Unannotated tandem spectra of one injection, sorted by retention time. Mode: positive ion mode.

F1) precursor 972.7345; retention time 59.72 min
264.269|10000 184.073|8820 252.267|1362 282.278|1295 341.271|1219 383.342|1205 604.399|1072 106.925|1071 808.831|1057 102.102|1043 898.130|1038 865.802|1029 118.911|1026 360.697|970

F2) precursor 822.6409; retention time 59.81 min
681.723|10000 184.093|6553 763.748|3804 762.766|943

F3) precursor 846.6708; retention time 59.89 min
661.773|10000 787.823|1742 828.926|1620 184.033|1332 787.196|798 788.870|784 705.774|638

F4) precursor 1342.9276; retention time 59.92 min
1325.029|10000 936.410|6007 751.937|5772 1139.495|5317 1059.089|4650 1327.004|4503 1240.336|4454 656.824|4375 1052.157|4372 1307.115|4323 649.320|3604 1285.349|3479 983.279|2982 790.891|2755

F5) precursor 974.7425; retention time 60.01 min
956.921|10000 632.779|2299 631.787|1279 650.748|804 630.732|563

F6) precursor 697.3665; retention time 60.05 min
680.283|10000 323.363|9429 340.020|2324 305.333|1807 678.847|1100 566.757|507 641.698|424

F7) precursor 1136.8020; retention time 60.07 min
498.530|10000 1119.617|8704 972.940|5594 1073.222|5573 744.662|4958 975.080|4933 560.160|4900 531.322|4645 1118.709|4415 871.043|3878 1127.507|3729 893.718|3629 480.417|3445 506.723|3418

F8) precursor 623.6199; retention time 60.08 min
565.715|10000 605.724|3105 567.434|2917 606.743|1387 604.896|974

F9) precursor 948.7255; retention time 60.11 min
930.906|10000 606.748|2095 605.746|1456 604.762|870 624.797|853 930.254|686 931.868|616

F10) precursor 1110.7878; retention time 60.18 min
828.822|10000 1053.340|9409 1093.167|8559 941.554|8540 826.823|8498 1025.766|7913 498.577|6930 909.936|6828 1049.398|6592 1023.226|6104 721.416|5920 1083.261|5881 1075.150|5775 749.600|5727

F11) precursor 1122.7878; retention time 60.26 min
1105.120|10000 1063.058|4341 309.344|3519 570.558|3261 1090.964|2997 1052.708|2791 976.633|2487 594.587|2347 759.873|2209 784.796|2159 1007.172|2124 734.806|2043 551.727|1826 866.799|1823

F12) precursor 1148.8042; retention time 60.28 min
987.027|10000 1131.085|9312 552.695|3063 1018.724|2881 1133.309|2042 644.852|2028 1089.130|1824 986.008|1761 1117.170|1718 733.626|1656 807.792|1571 810.880|1538 1055.103|1466 519.406|1429

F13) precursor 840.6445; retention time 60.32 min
655.688|10000 184.031|9302 781.747|1296 822.828|666 782.747|510 793.666|470

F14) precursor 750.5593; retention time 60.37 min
364.308|10000 390.379|9238 392.392|7690 732.831|5728 387.473|4917 184.094|3870 609.711|3313 663.702|2659 361.324|2390 707.658|2020 626.824|1993 359.433|1431 732.030|1194 565.783|932

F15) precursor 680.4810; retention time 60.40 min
662.705|10000 624.532|5498 663.747|5000 661.851|1659 644.789|1594 311.310|1304 622.669|1289 645.760|1276 623.640|945 549.363|651 648.750|616 592.818|608 568.476|584 620.716|575

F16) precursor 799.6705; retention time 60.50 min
184.044|10000 658.728|3887 781.812|2871 740.680|940

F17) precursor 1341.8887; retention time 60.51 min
1268.515|10000 1324.363|6919 1283.289|6325 1282.202|5374 826.875|5110 1308.508|4947 972.709|4642 784.376|4598 1180.051|3929 1202.407|3772 1293.978|3622 1310.121|3596 610.671|3376 1076.043|3346

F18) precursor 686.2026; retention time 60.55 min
359.029|10000 361.026|9526 360.029|5791 357.068|5742 355.070|5049 149.045|4968 221.084|4697 225.043|4614 341.018|4363 343.016|4229 431.087|4004 356.071|3296 239.095|2976 342.018|2627

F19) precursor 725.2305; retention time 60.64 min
364.323|10000 361.349|2793 707.655|2725 706.724|2281 681.688|1910 365.270|1824 627.701|1599 601.741|1309 666.646|1268 669.625|954 600.723|895 682.699|825 665.675|802 362.394|652

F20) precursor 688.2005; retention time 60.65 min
361.026|10000 357.067|5610 343.015|4365 362.026|4050 363.024|3889 149.045|3540 360.029|3494 359.031|3367 225.043|2693 431.087|2571 221.084|2439 358.068|2239 223.080|2227 227.039|2153

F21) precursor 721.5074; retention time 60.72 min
184.034|10000 663.596|8135 705.648|4238 184.984|2369 704.779|2000 364.252|1539 703.889|1283 607.561|770 366.382|764 580.777|613 186.133|503 465.433|498 365.444|497 662.583|495

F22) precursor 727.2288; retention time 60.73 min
683.659|10000 684.725|3882 709.840|2373 609.764|1741 708.910|1461 364.399|1295 414.411|1187 669.694|938 586.730|894 628.737|845 585.734|773 365.401|748 602.719|577 670.790|575

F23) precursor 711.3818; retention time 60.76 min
337.360|10000 694.323|8813 340.066|2411 319.367|2385 693.023|1937 590.697|1477 612.661|1159 665.642|930 580.821|681 655.666|512 342.423|464 311.309|434 613.756|417

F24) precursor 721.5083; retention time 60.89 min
184.033|10000 365.376|3821 366.430|1523 580.671|1072 703.885|1000 184.985|988 591.616|665 702.843|646 704.884|602 579.685|558 592.668|481

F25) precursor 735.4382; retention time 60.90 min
184.044|10000 379.440|4951 361.428|1691 718.573|1511 717.931|1394 322.016|1161 593.688|883 716.757|675 184.977|644 394.363|410

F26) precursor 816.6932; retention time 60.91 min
184.073|10000 185.077|2847 186.078|1779

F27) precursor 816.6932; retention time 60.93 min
184.077|10000 185.060|3516 798.917|3425 186.064|1940 757.712|637 631.792|596

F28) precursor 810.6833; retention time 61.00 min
184.073|10000 627.591|3970 146.982|3020 751.589|1292 605.549|1003 626.583|580

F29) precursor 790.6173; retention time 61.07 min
184.073|10000 185.077|2438 186.077|1122

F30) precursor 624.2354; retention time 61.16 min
221.084|10000 225.043|8589 239.095|6748 149.045|5005 295.103|4397 299.062|3943 281.051|2213 167.055|1588 369.122|1344 355.070|869 313.114|858 207.032|463 359.029|454

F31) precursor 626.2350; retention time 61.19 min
221.084|10000 225.043|9507 239.095|6465 149.045|6392 223.081|4192 227.039|3889 295.103|3240 299.062|3230 222.085|2878 297.101|2878 241.092|2808 226.043|2690 301.059|2556 167.055|2325

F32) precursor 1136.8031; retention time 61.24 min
1119.300|10000 1105.176|4607 1078.993|3763 1095.271|3338 1018.921|2356 817.791|2149 804.744|1910 1093.126|1685 530.470|1618 802.291|1519 794.030|1505 960.551|1504 502.730|1503 955.901|1371

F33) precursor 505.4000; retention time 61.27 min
487.519|10000 469.652|1200 488.447|1053 447.496|983 339.414|922 417.196|740 497.073|696 193.210|676 283.093|644 281.215|546 123.118|511 421.450|501 151.127|459 449.478|448

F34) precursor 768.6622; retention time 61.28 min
264.269|10000 265.272|9136 266.275|2385 252.268|1223 283.282|1107 282.279|1086 253.272|1085 590.614|593 184.073|569 606.609|433 588.600|427

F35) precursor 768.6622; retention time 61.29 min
587.782|10000 588.739|6162 264.325|4622 265.315|4026 605.772|3135 586.770|2316 606.767|1912 589.725|1648 590.762|939 266.330|750 604.746|606 709.687|497

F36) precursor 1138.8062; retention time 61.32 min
1121.340|10000 587.052|7129 926.100|6125 757.818|5316 498.878|5006 557.617|4729 469.342|4498 513.574|4334 790.841|4176 1093.211|3829 535.491|3531 574.791|3455 1071.140|3437 529.495|3370

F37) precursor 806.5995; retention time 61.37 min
420.383|10000 392.364|7476 446.427|6604 788.788|4445 387.354|3483 415.380|3402 665.724|3047 361.344|1120 421.283|430

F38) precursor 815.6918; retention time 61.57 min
184.072|10000 797.851|3181 185.018|1927 186.022|749

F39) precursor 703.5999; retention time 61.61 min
685.757|10000 184.060|9473 364.328|6738 365.320|5439 647.692|2002 340.345|1619 684.839|1598 686.764|1388 339.378|1217 645.773|1002 667.864|614 391.420|602 643.891|539 390.376|478

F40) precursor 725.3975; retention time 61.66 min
351.408|10000 708.523|4485 340.091|2311 707.870|1542

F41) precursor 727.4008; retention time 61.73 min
710.507|10000 709.624|5107 340.158|1709 341.114|1388 342.146|1318 708.942|915 708.237|771

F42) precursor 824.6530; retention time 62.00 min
683.754|10000 184.021|8828 765.681|3860 764.736|551 641.688|473 806.829|427

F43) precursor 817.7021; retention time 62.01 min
184.082|10000 185.059|2385 799.885|1398 186.036|764

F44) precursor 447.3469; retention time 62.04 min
289.131|10000 141.114|6523 307.209|2947 99.096|1266 85.111|1083 431.179|1028 149.052|464

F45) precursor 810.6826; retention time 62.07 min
184.073|10000 146.982|2666 627.590|1453 125.000|526 605.548|513

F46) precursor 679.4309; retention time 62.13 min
511.243|10000 549.310|1754 184.073|1581 605.381|1448 567.358|1316 661.667|934 632.808|813 455.179|758 106.926|684 643.336|580 566.366|575 100.915|564 132.870|558 189.118|553

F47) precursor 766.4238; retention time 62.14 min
264.268|10000 184.073|4531 252.268|1001 282.279|947 236.237|852 588.606|452 164.008|424

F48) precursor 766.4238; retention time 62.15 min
586.760|10000 625.688|5806 264.301|4734 604.748|2554 723.707|2192 749.701|1906 588.877|1757 748.858|1234 707.676|1091 184.105|1055 641.801|839 642.783|668 406.339|659 747.976|566

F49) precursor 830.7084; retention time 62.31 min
668.835|10000 787.786|2131 812.883|1464 771.732|1461 184.092|869 645.813|646 689.892|510

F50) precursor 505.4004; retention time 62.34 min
469.544|10000 151.178|6016 281.149|4873 283.102|4424 123.145|4292 337.407|3989 445.483|3611 193.237|3599 447.495|3491 282.111|3474 179.150|3411 323.337|3252 137.158|3213 407.480|3167

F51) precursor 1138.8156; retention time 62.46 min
1121.039|10000 1128.134|9365 1081.298|8128 1130.241|5466 955.156|3785 769.611|3658 939.048|2971 1077.193|2754 512.432|2624 1063.572|2543 969.997|2484 528.472|2322 486.500|2130 1051.287|2083

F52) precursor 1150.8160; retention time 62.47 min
1133.037|10000 1134.013|4179 664.915|2927 900.027|2361 996.864|2057 1091.345|1942 839.947|1938 548.514|1917 542.469|1906 885.702|1848 609.457|1705 541.698|1601 1019.258|1578 283.244|1563

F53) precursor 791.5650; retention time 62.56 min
606.690|10000 184.046|5117 605.745|1265 185.011|1178 667.849|549 773.845|517

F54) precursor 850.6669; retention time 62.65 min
791.772|10000 184.030|6338 709.776|5752 790.778|3979 667.800|899 763.779|674 792.461|550 832.894|499

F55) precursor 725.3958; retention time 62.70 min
351.409|10000 708.260|7070 340.069|2374 364.317|1326 706.857|1132 365.390|482 669.739|439

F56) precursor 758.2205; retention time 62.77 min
184.073|10000 299.062|5869 359.029|3550 415.037|3469 281.051|3403 355.070|2922 149.045|2563 429.089|2233 221.084|1914 341.018|1758 225.043|1335 239.095|1301 503.108|1025 167.056|811

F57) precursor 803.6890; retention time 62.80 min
184.080|10000 785.895|3674 185.066|2479 186.036|920 760.621|646

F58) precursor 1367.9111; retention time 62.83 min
1350.381|10000 1308.180|8546 1351.724|7106 1280.400|5697 723.707|5372 1279.315|5339 1336.353|4615 740.471|4578 1349.532|4078 887.195|4060 1307.389|3562 980.021|3351 817.699|3275 1097.890|3225

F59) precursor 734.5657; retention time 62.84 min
184.102|10000 716.857|1003 715.893|976 593.727|597 393.429|591 185.090|438 717.802|404 392.410|401

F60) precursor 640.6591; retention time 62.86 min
622.787|10000 538.740|1085 552.755|1036 566.723|963 524.661|938 510.654|880 580.762|655 468.571|530 604.782|530 464.661|506 482.666|471

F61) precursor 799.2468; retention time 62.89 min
184.028|10000 659.780|8765 741.650|5186 757.769|3528 782.813|2964 781.934|2947 740.702|2837 739.621|979 756.672|712 615.896|572 185.025|511 755.482|458 742.793|434

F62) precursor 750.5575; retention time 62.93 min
183.998|10000 626.749|6758 364.300|2874 184.995|2429 390.415|2128 732.770|1888 392.408|1699 387.350|970 186.081|822 361.364|574 731.858|572 609.666|553 707.729|463

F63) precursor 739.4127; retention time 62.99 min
365.414|10000 722.560|4126 721.945|3508 347.386|3008 370.456|2345 340.135|2161 608.767|1061 720.797|806

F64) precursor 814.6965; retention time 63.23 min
184.084|10000 796.840|5942 629.728|2007 185.059|1379 673.776|1238 634.835|474

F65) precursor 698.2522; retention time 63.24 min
221.084|10000 225.043|9697 149.045|6685 239.095|6626 299.062|5664 295.103|3831 281.051|3254 167.056|2083 369.122|1433 355.070|1155 313.114|760 207.032|554 227.022|532 311.294|468

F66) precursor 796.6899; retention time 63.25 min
264.269|10000 265.272|9805 266.275|2676 252.269|1398 253.272|1315 282.279|1276 283.282|1198 184.073|688 618.646|614

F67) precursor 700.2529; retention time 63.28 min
221.084|10000 225.043|9648 149.045|7866 239.095|6523 299.062|4490 223.081|3425 295.103|3376 227.039|3022 222.084|2791 167.055|2705 301.059|2380 281.051|2345 226.043|2280 241.091|2112

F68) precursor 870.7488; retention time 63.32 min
184.073|10000 264.268|4441 185.077|1753 186.077|596 282.280|547 124.999|497 220.133|417 252.268|414

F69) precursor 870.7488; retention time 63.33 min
794.882|10000 812.876|5122 632.801|1460 650.805|1160 811.975|793 853.051|504

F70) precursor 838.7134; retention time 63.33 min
184.073|10000 655.623|3674 779.616|1654 146.982|1554 654.614|526

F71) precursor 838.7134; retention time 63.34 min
779.780|10000 791.833|1032 697.798|941 653.793|871 820.852|831 184.060|820 655.848|787 778.919|723 761.716|481

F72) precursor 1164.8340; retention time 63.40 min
1147.254|10000 556.540|4789 660.980|4207 1148.198|3490 554.625|3465 537.945|3316 1132.886|3143 1017.830|2766 1061.260|2468 583.624|2250 603.590|2239 492.460|2230 990.592|2211 1106.515|2209

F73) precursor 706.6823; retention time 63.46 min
648.774|10000 184.092|7524 630.815|4941 688.854|4182 579.546|3691 565.805|3633 580.585|3293 689.755|3228 687.970|1421 670.858|703 671.910|569 649.946|558 646.851|493 453.456|488

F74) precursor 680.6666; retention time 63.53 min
662.848|10000 622.832|4182 663.719|3020 604.870|2115 593.755|1764 624.631|1516 661.940|1426 645.777|751 575.775|536 623.705|527 644.701|487 621.754|442 409.465|423

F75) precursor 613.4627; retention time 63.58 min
264.269|10000 265.272|2673 445.274|1781 501.336|765 389.211|638 500.329|520

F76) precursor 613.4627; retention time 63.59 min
557.559|10000 501.493|2959 496.707|1210 550.799|964 594.779|500 595.789|499

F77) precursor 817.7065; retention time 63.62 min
184.052|10000 799.800|3796 185.018|2654 186.029|907

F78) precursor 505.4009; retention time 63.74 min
488.558|10000 151.093|6025 281.216|6012 469.547|5753 486.692|4152 447.533|3589 445.477|3521 193.202|2929 111.097|2679 165.037|2666 123.106|2582 347.306|2545 283.195|2509 109.129|2353

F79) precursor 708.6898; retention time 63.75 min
184.073|10000 185.077|2673 186.078|1355 652.495|907 607.386|804 551.330|422

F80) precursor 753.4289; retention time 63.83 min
379.431|10000 736.515|3782 361.441|2583 340.041|1730 735.793|1074

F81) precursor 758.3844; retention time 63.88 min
503.223|10000 420.428|9585 184.086|9532 281.098|9196 741.034|6109 429.209|5024 392.389|4161 739.881|2320 355.134|1994 339.388|1782 341.074|1711 448.463|1299 698.702|1213 367.405|1163

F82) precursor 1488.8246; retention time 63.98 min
1078.142|10000 1470.651|8089 1415.486|7711 926.122|7270 760.702|6425 869.524|6157 1180.341|6157 672.262|6073 863.174|5911 1233.309|5853 339.192|5722 1472.531|5281 1101.758|5213 1428.032|5123

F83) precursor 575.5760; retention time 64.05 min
557.660|10000 365.359|1906 351.370|1796 323.324|1713 393.389|1608 407.463|1538 421.451|1453 337.328|1368 281.266|1366 449.526|1299 295.267|1284 491.591|1202 435.497|1157 519.602|1060

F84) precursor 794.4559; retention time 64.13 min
264.269|10000 184.073|3010 252.269|1100 282.279|999 616.638|437

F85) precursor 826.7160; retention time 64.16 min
767.706|10000 685.777|8247 808.846|7744 184.019|6792 783.823|2803 767.013|851 646.834|811 768.801|561 643.705|541 797.209|464 809.848|447 782.704|411

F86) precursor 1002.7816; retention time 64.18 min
984.957|10000 660.843|2891 917.872|1506 985.982|1382 942.988|1373 945.081|779 966.902|778 550.748|728 885.086|720 853.025|690 629.708|676 927.083|646 609.686|634 678.854|572

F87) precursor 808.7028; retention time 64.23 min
264.269|10000 278.284|7104 184.073|3252 252.269|1186 282.279|1075 266.284|908 296.295|837 630.655|720 646.649|424

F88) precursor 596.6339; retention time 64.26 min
578.774|10000 577.786|5660 579.708|3921 356.432|2941 560.709|1931 296.314|1884 268.317|1240 267.304|957

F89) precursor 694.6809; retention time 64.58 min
676.835|10000 677.771|7524 636.763|3787 675.964|1838 618.737|1400 659.805|1373 658.705|1007 634.585|692 579.699|511 636.074|498 638.742|480

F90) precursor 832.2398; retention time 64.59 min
355.070|10000 299.062|5386 221.084|4019 149.045|3660 285.010|3054 359.029|3005 281.051|2986 239.095|2629 225.043|2266 184.073|2236 415.037|2200 341.018|1486 344.977|1251 167.056|1191

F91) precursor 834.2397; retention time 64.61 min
355.070|10000 357.068|7358 299.062|6748 149.045|6040 356.070|5464 221.084|5039 239.095|3843 225.043|3335 281.051|3279 285.010|3135 359.029|2820 301.059|2708 184.073|2542 300.062|2314

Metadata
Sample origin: Homo sapiens
MS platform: LTQ Orbitrap Velos
Sample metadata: material: primary lung fibroblasts; time: 48 h; treatment: icMERS-CoV infection; method: lipidomics LC-MS/MS, HSST3 column, positive mode
Data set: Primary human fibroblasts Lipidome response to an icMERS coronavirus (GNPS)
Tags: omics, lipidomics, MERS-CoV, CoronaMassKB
